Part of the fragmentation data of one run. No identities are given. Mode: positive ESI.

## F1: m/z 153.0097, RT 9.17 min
VS, over 70% at m/z 107.960,148.974.
S, 30 to 70% at m/z 96.085,98.086,105.946,110.918,124.103,133.934,144.985,147.000.

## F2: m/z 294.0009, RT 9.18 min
VS, over 70% at m/z 207.984,208.985.
S, 30 to 70% at m/z 84.962,206.984.
M, 10 to 30% at m/z 205.972,222.973,223.984,224.976,250.971,252.977.

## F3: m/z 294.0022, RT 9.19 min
VS, over 70% at m/z 207.984,208.986.
S, 30 to 70% at m/z 206.984,251.972,252.978.
M, 10 to 30% at m/z 84.963,203.937,223.980,224.981,269.987.

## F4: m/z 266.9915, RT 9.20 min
VS, over 70% at m/z 224.980.
S, 30 to 70% at m/z 222.979,223.980.
M, 10 to 30% at m/z 103.959,108.964,119.053,134.997,182.926,207.982,223.929.

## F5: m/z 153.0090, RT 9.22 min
VS, over 70% at m/z 87.995,88.955,113.967,130.969.
S, 30 to 70% at m/z 104.987,106.964,108.066,108.963,141.922,146.977.

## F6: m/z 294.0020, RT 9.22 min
VS, over 70% at m/z 208.986.
S, 30 to 70% at m/z 206.982,207.985.
M, 10 to 30% at m/z 134.996,224.984,252.977.
W, up to 10% at m/z 194.950,200.916,204.948,222.979.

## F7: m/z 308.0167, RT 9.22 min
VS, over 70% at m/z 224.981.
S, 30 to 70% at m/z 222.978,223.979.
M, 10 to 30% at m/z 264.990,265.989,266.991.
W, up to 10% at m/z 182.924,205.980,242.926,285.000.

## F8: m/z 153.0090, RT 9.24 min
VS, over 70% at m/z 88.962,93.025,102.953,106.014,114.951,128.927,148.972,149.972,149.992.
S, 30 to 70% at m/z 111.091.

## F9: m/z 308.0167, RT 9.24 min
VS, over 70% at m/z 224.980.
S, 30 to 70% at m/z 222.976.
M, 10 to 30% at m/z 223.979,265.988,266.994.
W, up to 10% at m/z 84.960,205.972,223.920,264.994,285.003.

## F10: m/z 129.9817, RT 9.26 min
VS, over 70% at m/z 97.011.
S, 30 to 70% at m/z 79.001.
W, up to 10% at m/z 75.947,88.913,88.952,106.995,107.948,108.960,122.021,125.007.

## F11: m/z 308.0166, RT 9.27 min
VS, over 70% at m/z 224.979.
S, 30 to 70% at m/z 222.979,223.979,266.990.
W, up to 10% at m/z 108.961,121.970,153.009,264.987,266.005,284.998.

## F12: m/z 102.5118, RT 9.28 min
VS, over 70% at m/z 88.026,97.031.
M, 10 to 30% at m/z 79.002,90.951,97.009,99.010.
W, up to 10% at m/z 74.978,87.943.

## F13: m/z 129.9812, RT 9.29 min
VS, over 70% at m/z 97.011.
M, 10 to 30% at m/z 78.999,90.952,106.966,113.004,118.944,118.968,120.023,121.972,125.004.

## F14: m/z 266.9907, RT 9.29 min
VS, over 70% at m/z 223.980,224.983.
S, 30 to 70% at m/z 222.977.
M, 10 to 30% at m/z 98.977,119.092,148.963,153.008,154.984,162.007,200.945.

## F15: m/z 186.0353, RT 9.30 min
VS, over 70% at m/z 97.010,139.020,181.031.
S, 30 to 70% at m/z 84.962,98.978,116.974,120.980,134.999,141.018,153.008.

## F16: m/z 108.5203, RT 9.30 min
VS, over 70% at m/z 96.012.
M, 10 to 30% at m/z 86.009,87.008,95.015,105.018.
W, up to 10% at m/z 84.007,94.101,99.952,105.000,106.968.

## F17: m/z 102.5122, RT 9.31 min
VS, over 70% at m/z 88.026.
S, 30 to 70% at m/z 97.031.
M, 10 to 30% at m/z 92.950,97.011.
W, up to 10% at m/z 79.022.

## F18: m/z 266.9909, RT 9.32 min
VS, over 70% at m/z 224.980.
S, 30 to 70% at m/z 222.977,223.983.
M, 10 to 30% at m/z 120.986,125.961,150.970,204.950,204.986,207.980,210.924.

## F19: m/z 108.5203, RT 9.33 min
VS, over 70% at m/z 96.012.
M, 10 to 30% at m/z 87.007,95.015,105.016.
W, up to 10% at m/z 84.005,86.010,90.906,90.949,93.011,104.020.

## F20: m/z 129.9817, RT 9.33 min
VS, over 70% at m/z 97.010.
M, 10 to 30% at m/z 88.954,95.953,106.967,106.994,107.943,110.032,115.023,124.973.
W, up to 10% at m/z 86.098.

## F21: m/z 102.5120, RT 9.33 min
VS, over 70% at m/z 88.027,97.031.
M, 10 to 30% at m/z 84.924,97.011.

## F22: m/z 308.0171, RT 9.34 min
VS, over 70% at m/z 224.982.
S, 30 to 70% at m/z 222.979,223.980.
M, 10 to 30% at m/z 264.989,266.990.
W, up to 10% at m/z 86.096,121.968,246.866,250.889,265.991.

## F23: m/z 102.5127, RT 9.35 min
VS, over 70% at m/z 88.026.
M, 10 to 30% at m/z 78.998,79.020,86.026,88.089,89.024,93.012,97.011,97.030.
W, up to 10% at m/z 88.994.

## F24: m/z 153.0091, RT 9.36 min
VS, over 70% at m/z 113.039,120.969,139.070.
S, 30 to 70% at m/z 89.952,111.943,113.966,124.976,128.994,138.957,146.999.

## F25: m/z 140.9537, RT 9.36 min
VS, over 70% at m/z 134.999.
S, 30 to 70% at m/z 116.988.
M, 10 to 30% at m/z 90.953,97.971,98.976,108.960,113.966,118.966,121.969,131.976.

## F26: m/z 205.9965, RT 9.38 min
VS, over 70% at m/z 123.967.
M, 10 to 30% at m/z 121.969,158.965.
W, up to 10% at m/z 78.953,80.958,82.016,122.941,133.962,139.018,163.970.

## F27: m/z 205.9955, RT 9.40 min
VS, over 70% at m/z 123.967.
M, 10 to 30% at m/z 78.956,158.965,163.020.
W, up to 10% at m/z 84.962,96.966,97.008,116.991,121.967,181.986.

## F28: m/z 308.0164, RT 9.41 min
VS, over 70% at m/z 222.976,223.979,224.981.
M, 10 to 30% at m/z 90.947,204.955,205.974,207.979,264.998,266.995,285.008.

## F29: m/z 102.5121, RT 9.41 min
VS, over 70% at m/z 97.030.
S, 30 to 70% at m/z 88.026,97.011.
M, 10 to 30% at m/z 84.965,92.955,95.017.

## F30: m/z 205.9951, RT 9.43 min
VS, over 70% at m/z 123.967.
S, 30 to 70% at m/z 158.965.
M, 10 to 30% at m/z 80.950,84.962,90.948,121.968,122.971,176.977.
W, up to 10% at m/z 140.955,163.969.

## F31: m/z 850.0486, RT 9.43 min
VS, over 70% at m/z 808.002.
M, 10 to 30% at m/z 245.944,246.924,319.935,451.954,563.965,675.978,809.005.
W, up to 10% at m/z 339.945,693.982.

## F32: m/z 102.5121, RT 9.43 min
VS, over 70% at m/z 97.032.
S, 30 to 70% at m/z 97.011.
M, 10 to 30% at m/z 74.935,88.026,99.014,100.028.

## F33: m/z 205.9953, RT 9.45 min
VS, over 70% at m/z 123.967.
M, 10 to 30% at m/z 78.954,121.969,122.971,139.021,158.965,160.956.
W, up to 10% at m/z 146.982,163.027,176.976.

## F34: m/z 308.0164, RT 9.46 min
VS, over 70% at m/z 224.980.
S, 30 to 70% at m/z 222.977,223.978.
M, 10 to 30% at m/z 210.927,266.990.
W, up to 10% at m/z 133.107,210.983,226.977,230.897,284.001.

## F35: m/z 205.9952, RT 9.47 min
VS, over 70% at m/z 123.966.
M, 10 to 30% at m/z 78.955,121.968,158.964,181.033.
W, up to 10% at m/z 80.953,84.962,122.976,140.958,176.978.

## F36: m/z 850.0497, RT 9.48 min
VS, over 70% at m/z 808.000.
M, 10 to 30% at m/z 245.942,299.935,675.975,693.992,850.054.
W, up to 10% at m/z 154.999,359.933,563.967,809.005.

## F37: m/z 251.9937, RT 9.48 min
VS, over 70% at m/z 204.948.
S, 30 to 70% at m/z 203.943.
M, 10 to 30% at m/z 95.089,166.983,168.929,186.936,207.978,208.982,209.994,227.945.

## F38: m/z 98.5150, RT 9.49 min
VS, over 70% at m/z 87.007,96.013.
S, 30 to 70% at m/z 84.006,90.949.
M, 10 to 30% at m/z 78.003,85.010,86.011,97.010.
W, up to 10% at m/z 91.947,95.019.

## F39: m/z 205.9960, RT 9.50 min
VS, over 70% at m/z 123.966.
M, 10 to 30% at m/z 119.983,121.970,122.946,158.964,160.960,181.030,181.981.
W, up to 10% at m/z 96.969,116.966.

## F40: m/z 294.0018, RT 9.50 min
VS, over 70% at m/z 208.984.
S, 30 to 70% at m/z 185.934,203.940,204.946,206.986,207.982,252.978.
M, 10 to 30% at m/z 186.933,223.976,251.978.

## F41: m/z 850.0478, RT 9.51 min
VS, over 70% at m/z 808.003.
M, 10 to 30% at m/z 319.939,431.953,675.976,809.008.
W, up to 10% at m/z 243.939,245.937,359.947,451.946,850.050.

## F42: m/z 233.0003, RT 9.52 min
VS, over 70% at m/z 150.969.
M, 10 to 30% at m/z 133.970,139.022,148.978,149.966,155.973,168.980,187.012,201.134,205.155.

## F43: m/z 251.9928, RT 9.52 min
VS, over 70% at m/z 203.940,204.949.
S, 30 to 70% at m/z 186.937.
M, 10 to 30% at m/z 167.921,184.976,185.929,205.937,206.984,207.989,245.943.

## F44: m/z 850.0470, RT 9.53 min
VS, over 70% at m/z 807.996.
M, 10 to 30% at m/z 92.033,319.935,359.947,431.947,675.988,809.005.
W, up to 10% at m/z 245.935,451.963,583.978.

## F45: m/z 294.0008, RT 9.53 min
VS, over 70% at m/z 203.941,208.986.
S, 30 to 70% at m/z 204.946,206.976,207.984.
M, 10 to 30% at m/z 117.995,153.008,186.943,245.950,252.979.

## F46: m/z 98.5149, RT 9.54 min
VS, over 70% at m/z 96.012.
S, 30 to 70% at m/z 87.009,90.952.
M, 10 to 30% at m/z 89.955.
W, up to 10% at m/z 84.005,87.121,93.012,94.065,95.015.

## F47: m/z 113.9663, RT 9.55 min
VS, over 70% at m/z 90.951,108.961.
M, 10 to 30% at m/z 100.946.
W, up to 10% at m/z 78.932,89.944,92.953,93.000,100.011,110.012,113.966.

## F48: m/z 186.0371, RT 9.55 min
VS, over 70% at m/z 139.020.
S, 30 to 70% at m/z 97.009,181.031.
M, 10 to 30% at m/z 84.962,90.955,116.974,121.010,153.011,163.022,164.035.

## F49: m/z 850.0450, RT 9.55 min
VS, over 70% at m/z 808.002.
M, 10 to 30% at m/z 175.990,245.940,675.982,809.001.
W, up to 10% at m/z 99.999,232.922,317.943,319.934,451.954.

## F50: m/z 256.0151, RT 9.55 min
VS, over 70% at m/z 150.971.
S, 30 to 70% at m/z 168.981.
M, 10 to 30% at m/z 90.952,108.960,132.960,167.974,191.973.
W, up to 10% at m/z 126.971,151.974,209.982.

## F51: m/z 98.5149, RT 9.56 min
VS, over 70% at m/z 96.012.
S, 30 to 70% at m/z 87.009.
M, 10 to 30% at m/z 90.948.
W, up to 10% at m/z 80.074,84.002,86.987,87.077,88.956,94.882.

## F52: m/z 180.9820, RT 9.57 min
VS, over 70% at m/z 116.989,131.978,135.000.
S, 30 to 70% at m/z 98.979,113.966,121.969,153.008.
M, 10 to 30% at m/z 108.961,139.022,171.019.

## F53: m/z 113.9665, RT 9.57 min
VS, over 70% at m/z 90.951,108.961.
M, 10 to 30% at m/z 100.946,108.014.
W, up to 10% at m/z 109.963,113.969.

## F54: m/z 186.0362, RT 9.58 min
VS, over 70% at m/z 139.020,181.032.
S, 30 to 70% at m/z 97.010,121.011,153.010.
M, 10 to 30% at m/z 84.962,98.979,116.975,141.017,163.021.

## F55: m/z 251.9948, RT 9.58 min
VS, over 70% at m/z 204.948.
S, 30 to 70% at m/z 203.941.
M, 10 to 30% at m/z 148.974,185.929,186.934,205.939,227.939.
W, up to 10% at m/z 165.979,168.921,206.948.

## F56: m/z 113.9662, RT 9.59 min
VS, over 70% at m/z 90.949,108.960.
W, up to 10% at m/z 92.953,100.008,100.945,106.950,109.960,113.966.

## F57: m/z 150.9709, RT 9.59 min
VS, over 70% at m/z 90.951,150.973.
S, 30 to 70% at m/z 132.958.
M, 10 to 30% at m/z 82.949,99.005,106.984,108.918,108.963,125.967,126.982.

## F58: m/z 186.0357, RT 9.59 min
VS, over 70% at m/z 139.021.
S, 30 to 70% at m/z 181.030.
M, 10 to 30% at m/z 84.963,90.950,97.009,116.977,121.009,137.038,163.019,164.031.

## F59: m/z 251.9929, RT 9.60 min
VS, over 70% at m/z 203.942.
S, 30 to 70% at m/z 204.947.
M, 10 to 30% at m/z 88.955,167.918,168.924,185.931,186.938,205.948,227.944.
W, up to 10% at m/z 130.964.

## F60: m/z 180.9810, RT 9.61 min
VS, over 70% at m/z 98.977,131.977,134.998,153.008.
S, 30 to 70% at m/z 108.961,116.984,121.969,129.982.
M, 10 to 30% at m/z 113.965,163.973.

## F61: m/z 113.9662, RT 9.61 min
VS, over 70% at m/z 90.951,108.961.
W, up to 10% at m/z 88.956,90.003,99.020,100.943,106.953,108.012,109.964,113.966.

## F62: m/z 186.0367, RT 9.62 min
VS, over 70% at m/z 139.021,181.031.
S, 30 to 70% at m/z 116.973,163.018.
M, 10 to 30% at m/z 79.001,84.962,102.974,117.973,118.971,138.995.

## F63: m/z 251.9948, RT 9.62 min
VS, over 70% at m/z 203.938,204.945.
S, 30 to 70% at m/z 148.976,227.938.
M, 10 to 30% at m/z 167.920,186.938,205.964,206.982,207.985,245.949.

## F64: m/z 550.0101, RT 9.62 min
VS, over 70% at m/z 115.963,133.973,247.930.
S, 30 to 70% at m/z 74.937,92.950,95.014,151.983,265.947,321.936.
M, 10 to 30% at m/z 266.944.

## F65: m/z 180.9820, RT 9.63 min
VS, over 70% at m/z 153.008.
S, 30 to 70% at m/z 90.950,98.979,108.961,113.966,115.982,116.987,121.969,134.998,158.975.

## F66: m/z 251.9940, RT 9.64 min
VS, over 70% at m/z 203.940,204.948.
M, 10 to 30% at m/z 148.975,168.927,186.937,205.941,208.989.
W, up to 10% at m/z 185.929,222.962,228.950.

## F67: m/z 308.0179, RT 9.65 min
VS, over 70% at m/z 224.981.
S, 30 to 70% at m/z 222.977,223.979.
W, up to 10% at m/z 88.970,106.965,134.942,135.001,153.005,264.987,284.994.

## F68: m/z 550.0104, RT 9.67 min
VS, over 70% at m/z 133.974.
S, 30 to 70% at m/z 90.950,115.968,151.980,230.899,247.932.
M, 10 to 30% at m/z 117.961,175.996,243.943,250.908.

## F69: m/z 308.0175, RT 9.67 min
VS, over 70% at m/z 224.978.
S, 30 to 70% at m/z 222.979,223.980.
M, 10 to 30% at m/z 134.999,186.947,203.921,204.948,206.973,225.904,265.002.

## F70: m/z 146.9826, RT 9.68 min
VS, over 70% at m/z 123.968.
S, 30 to 70% at m/z 97.011,124.015.
M, 10 to 30% at m/z 79.001,80.997,82.940,99.001,101.001,123.008,141.022.

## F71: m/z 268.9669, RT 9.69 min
VS, over 70% at m/z 204.948.
S, 30 to 70% at m/z 150.972,168.980,185.935,203.939,206.945.
M, 10 to 30% at m/z 90.950,134.999,224.981,227.942.

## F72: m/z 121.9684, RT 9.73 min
VS, over 70% at m/z 121.969.
M, 10 to 30% at m/z 79.001,79.039,80.052,90.935,90.950,97.008,98.948,100.940.
W, up to 10% at m/z 80.951.

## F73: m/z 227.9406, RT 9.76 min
VS, over 70% at m/z 84.962,116.988,134.998,203.940.
S, 30 to 70% at m/z 98.979,102.972,139.021,153.009,186.938,204.944.

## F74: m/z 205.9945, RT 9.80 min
VS, over 70% at m/z 123.967.
M, 10 to 30% at m/z 121.972,176.973,181.030.
W, up to 10% at m/z 116.968,158.976,163.969,168.982,181.978,182.039.

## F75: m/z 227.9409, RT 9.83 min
VS, over 70% at m/z 84.961,153.008.
S, 30 to 70% at m/z 90.953,98.978,102.974,108.959,116.988,134.998,181.032,203.938.

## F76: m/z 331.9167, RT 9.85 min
VS, over 70% at m/z 240.914.
M, 10 to 30% at m/z 150.967,180.889,196.907,198.901,204.889,226.891,231.898,265.904,267.899.

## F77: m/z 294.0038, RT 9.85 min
VS, over 70% at m/z 203.941.
S, 30 to 70% at m/z 132.959,150.973,186.938,204.948,208.984,227.943.
M, 10 to 30% at m/z 168.977,187.935,206.987.

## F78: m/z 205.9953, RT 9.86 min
VS, over 70% at m/z 123.966.
M, 10 to 30% at m/z 78.954,121.974,122.968,139.019,150.970,158.964,181.031.
W, up to 10% at m/z 80.950,119.981.

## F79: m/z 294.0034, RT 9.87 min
VS, over 70% at m/z 150.971,203.940.
S, 30 to 70% at m/z 90.951,204.950,227.941.
M, 10 to 30% at m/z 151.975,168.981,186.933,207.986,209.982.

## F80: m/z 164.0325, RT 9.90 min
VS, over 70% at m/z 139.020.
S, 30 to 70% at m/z 97.010,121.968,137.041,141.016.
M, 10 to 30% at m/z 106.961,119.029,121.015,123.962,140.951.

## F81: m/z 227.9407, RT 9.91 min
VS, over 70% at m/z 153.008.
S, 30 to 70% at m/z 84.965,98.979,116.987,134.998,203.941,204.949.
M, 10 to 30% at m/z 131.975,150.972,181.952.

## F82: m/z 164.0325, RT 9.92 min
VS, over 70% at m/z 139.019.
S, 30 to 70% at m/z 121.967,123.967,141.015.
M, 10 to 30% at m/z 79.002,97.010,121.009,137.032,147.033,159.028.

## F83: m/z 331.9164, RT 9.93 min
VS, over 70% at m/z 240.911.
S, 30 to 70% at m/z 198.903,281.914.
M, 10 to 30% at m/z 116.989,153.008,214.888,222.909,226.895,238.914,255.898.

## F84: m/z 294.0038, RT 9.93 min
VS, over 70% at m/z 150.972,204.951.
S, 30 to 70% at m/z 203.940,208.986,227.940.
M, 10 to 30% at m/z 108.959,148.978,168.924,168.980,205.949.

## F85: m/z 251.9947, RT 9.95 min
VS, over 70% at m/z 203.940,204.947.
S, 30 to 70% at m/z 186.938.
M, 10 to 30% at m/z 90.950,106.965,150.972,168.928,227.940.
W, up to 10% at m/z 132.961,178.929.

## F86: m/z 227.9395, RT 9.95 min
VS, over 70% at m/z 84.963,98.978,153.010,203.941.
S, 30 to 70% at m/z 116.989,134.998,137.043,139.022.
M, 10 to 30% at m/z 181.952,204.949.

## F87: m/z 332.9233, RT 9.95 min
VS, over 70% at m/z 240.912.
M, 10 to 30% at m/z 150.973,168.985,239.908,267.901,281.910.
W, up to 10% at m/z 216.911,218.912,308.904,310.954.

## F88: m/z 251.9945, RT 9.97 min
VS, over 70% at m/z 203.942,204.949.
S, 30 to 70% at m/z 186.939.
M, 10 to 30% at m/z 130.963,148.977,150.974,168.924,185.928,205.951,227.942.

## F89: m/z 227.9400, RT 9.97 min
VS, over 70% at m/z 84.963,116.989,134.999.
S, 30 to 70% at m/z 128.954,153.007,203.942,204.951.
M, 10 to 30% at m/z 90.949,131.982,181.031.

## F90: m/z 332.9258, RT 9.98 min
VS, over 70% at m/z 240.912.
S, 30 to 70% at m/z 198.902.
M, 10 to 30% at m/z 90.949,180.886,213.889,215.901,222.903,229.064,281.918,282.914.

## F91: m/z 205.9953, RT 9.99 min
VS, over 70% at m/z 123.965.
S, 30 to 70% at m/z 181.985.
M, 10 to 30% at m/z 116.970,119.984,121.969,122.965,132.961,158.971,181.030.
W, up to 10% at m/z 139.021.

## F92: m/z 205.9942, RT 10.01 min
VS, over 70% at m/z 123.967.
M, 10 to 30% at m/z 78.957,96.964,108.960,121.970,150.972,158.962,160.962,163.025,181.032.

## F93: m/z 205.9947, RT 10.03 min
VS, over 70% at m/z 123.967.
M, 10 to 30% at m/z 121.011,121.970,160.964,176.975,181.034.
W, up to 10% at m/z 78.958,122.946,139.021,165.970.

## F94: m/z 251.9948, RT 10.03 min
VS, over 70% at m/z 203.942,204.947.
S, 30 to 70% at m/z 186.936.
M, 10 to 30% at m/z 148.976,168.925,205.935,227.938.
W, up to 10% at m/z 150.967,184.933,206.943.

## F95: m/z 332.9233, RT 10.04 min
VS, over 70% at m/z 240.911.
S, 30 to 70% at m/z 281.916.
M, 10 to 30% at m/z 198.907,212.890,213.886,215.901,226.897,231.900,267.894.
W, up to 10% at m/z 244.864.

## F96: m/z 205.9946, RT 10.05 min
VS, over 70% at m/z 123.967.
S, 30 to 70% at m/z 121.966.
M, 10 to 30% at m/z 78.955,96.963,139.020,150.971,158.966,176.976,178.971,181.031.

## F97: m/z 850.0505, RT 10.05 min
VS, over 70% at m/z 808.001.
M, 10 to 30% at m/z 245.937,675.977,809.005,850.049.
W, up to 10% at m/z 247.931,248.917,266.927,319.936,694.004.

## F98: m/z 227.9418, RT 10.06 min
VS, over 70% at m/z 153.009.
S, 30 to 70% at m/z 84.962,102.973,116.990,134.998,203.940.
M, 10 to 30% at m/z 118.972,139.024,149.062,163.021.

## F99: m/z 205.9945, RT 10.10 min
VS, over 70% at m/z 123.966.
M, 10 to 30% at m/z 78.955,158.964,181.979.
W, up to 10% at m/z 90.951,121.969,137.041,164.987,178.976,181.026.

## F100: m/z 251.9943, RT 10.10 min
VS, over 70% at m/z 203.941,204.948.
M, 10 to 30% at m/z 130.966,148.978,150.971,166.982,167.915,168.929,186.937,227.938.

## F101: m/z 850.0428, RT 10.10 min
VS, over 70% at m/z 807.999.
S, 30 to 70% at m/z 675.980.
M, 10 to 30% at m/z 175.992,183.958,245.938,299.926,543.964,809.012.
W, up to 10% at m/z 246.920,451.954.

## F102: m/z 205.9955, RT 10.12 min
VS, over 70% at m/z 123.967.
M, 10 to 30% at m/z 78.954,80.951,121.968,133.965,139.021,150.971,158.967.
W, up to 10% at m/z 181.029,183.976.

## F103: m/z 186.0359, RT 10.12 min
VS, over 70% at m/z 139.021.
S, 30 to 70% at m/z 97.010,116.975,181.031.
M, 10 to 30% at m/z 90.951,117.979,121.010,137.043,153.008,163.020.

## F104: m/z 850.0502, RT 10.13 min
VS, over 70% at m/z 808.001.
M, 10 to 30% at m/z 175.991,245.940,563.979,675.982,809.009,850.039.
W, up to 10% at m/z 232.926,263.947,299.926.

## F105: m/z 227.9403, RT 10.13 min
VS, over 70% at m/z 153.009.
S, 30 to 70% at m/z 84.961,108.958,116.987,135.001,204.950.
M, 10 to 30% at m/z 90.950,98.977,120.983,181.953.

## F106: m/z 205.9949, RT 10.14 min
VS, over 70% at m/z 123.967.
M, 10 to 30% at m/z 121.968,133.963,137.041,139.023,150.973,158.966,181.030.
W, up to 10% at m/z 81.942,176.979.

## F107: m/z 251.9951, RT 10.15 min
VS, over 70% at m/z 203.939,204.947.
M, 10 to 30% at m/z 108.962,148.979,166.983,168.929,186.941,227.937,245.951.
W, up to 10% at m/z 91.058.

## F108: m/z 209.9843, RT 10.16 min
VS, over 70% at m/z 150.971.
S, 30 to 70% at m/z 90.949,167.969.
M, 10 to 30% at m/z 84.962,108.962,132.959,148.975,162.960,163.978,168.979.

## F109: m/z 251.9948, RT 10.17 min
VS, over 70% at m/z 203.941.
S, 30 to 70% at m/z 148.972,185.933,186.940,204.948.
M, 10 to 30% at m/z 116.005,130.967,166.988,206.944,227.938.

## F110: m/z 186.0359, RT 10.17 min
VS, over 70% at m/z 139.020.
S, 30 to 70% at m/z 181.031.
M, 10 to 30% at m/z 84.962,97.009,116.974,121.009,134.999,137.042,153.008,163.020.

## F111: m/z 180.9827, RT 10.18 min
VS, over 70% at m/z 131.975,134.999,153.008.
S, 30 to 70% at m/z 88.958,90.950,98.980,113.964,116.989,129.982,139.018.

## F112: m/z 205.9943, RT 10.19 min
VS, over 70% at m/z 123.967.
M, 10 to 30% at m/z 78.954,80.951,119.981,121.968,139.018,150.970,158.963,176.994,181.030.

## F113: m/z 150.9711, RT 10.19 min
VS, over 70% at m/z 90.950,150.972.
S, 30 to 70% at m/z 132.963.
M, 10 to 30% at m/z 90.905,97.010,105.006,108.958,122.020,123.019.
W, up to 10% at m/z 139.019.

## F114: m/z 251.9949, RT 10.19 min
VS, over 70% at m/z 203.940,204.948.
M, 10 to 30% at m/z 88.953,148.976,166.986,168.978,185.927,186.938,205.953,227.939.

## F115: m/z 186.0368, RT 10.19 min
VS, over 70% at m/z 139.020,181.031.
S, 30 to 70% at m/z 84.962,97.009,116.976,121.010,137.039,163.020.
M, 10 to 30% at m/z 148.965,153.009.

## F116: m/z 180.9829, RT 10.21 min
VS, over 70% at m/z 131.976,153.009.
S, 30 to 70% at m/z 90.950,97.969,98.978,108.959,111.970,116.969,129.982,135.000.

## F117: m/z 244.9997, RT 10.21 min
VS, over 70% at m/z 90.951,150.970,193.988.
S, 30 to 70% at m/z 108.960,121.012,131.978,153.009,168.979,181.030.
M, 10 to 30% at m/z 100.945.

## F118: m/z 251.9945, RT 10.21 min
VS, over 70% at m/z 203.941,204.947.
M, 10 to 30% at m/z 90.950,148.978,150.973,168.926,185.931,186.939,227.942.
W, up to 10% at m/z 245.951.

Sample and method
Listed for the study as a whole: Mus musculus, Leishmania major
Instrument: maXis
Preparation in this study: Tissue homogenized with a bead in 50% methanol (aqueous), then 3:1 dichloromethane:methanol (organic). Kinetex C8 column, water/acetonitrile with 0.1% formic acid, maXis Impact HD QTOF, positive mode, data-dependent MS/MS.
Study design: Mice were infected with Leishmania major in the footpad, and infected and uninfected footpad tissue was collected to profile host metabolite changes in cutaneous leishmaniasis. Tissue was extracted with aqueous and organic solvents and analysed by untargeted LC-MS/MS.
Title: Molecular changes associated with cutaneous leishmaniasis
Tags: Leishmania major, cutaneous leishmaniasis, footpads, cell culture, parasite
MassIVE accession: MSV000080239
